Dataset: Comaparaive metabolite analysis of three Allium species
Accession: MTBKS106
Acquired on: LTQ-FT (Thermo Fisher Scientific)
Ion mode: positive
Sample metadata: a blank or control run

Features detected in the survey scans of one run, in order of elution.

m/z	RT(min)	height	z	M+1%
328.915	25.28	1.6e4	-	-
236.164	25.31	2.7e4	-	-
610.294	25.31	2.3e4	-	-
222.016	25.31	1.3e4	-	-
810.344	25.31	1.3e4	-	-
223.015	25.34	2.7e4	-	-
427.047	25.34	1.2e4	-	-
317.089	25.34	9.9e3	-	-
1103.701	25.37	1.7e4	-	-
359.751	25.39	2.1e4	-	-
380.023	25.42	1.0e4	-	-
195.088	25.45	2.0e4	-	-
464.130	25.45	1.8e4	-	-
242.073	25.49	2.0e4	-	-
610.260	25.49	1.7e4	-	-
241.070	25.49	1.0e4	-	-
182.985	25.49	9.5e3	-	-
481.156	25.49	9.2e3	-	-
539.623	25.52	2.3e4	-	-
461.032	25.52	1.7e4	-	-
812.417	25.54	2.4e4	-	-
308.000	25.54	1.3e4	-	-
142.097	25.57	5.3e4	-	-
282.101	25.60	5.3e4	-	-
377.041	25.60	5.3e4	-	-
460.033	25.60	3.3e4	-	-
578.310	25.60	1.6e4	-	-
609.237	25.60	1.2e4	-	-
582.206	25.63	1.7e4	-	-
381.017	25.69	1.5e4	-	-
390.111	25.69	9.4e3	-	-
264.090	25.72	1.6e4	-	-
382.029	25.72	1.6e4	-	-
519.138	25.77	1.9e4	-	-
242.074	25.77	1.8e4	-	-
610.294	25.80	2.6e4	-	-
612.166	25.80	1.3e4	-	-
359.746	25.83	2.0e4	-	-
427.041	25.86	1.3e4	-	-
540.946	25.89	3.6e4	-	-
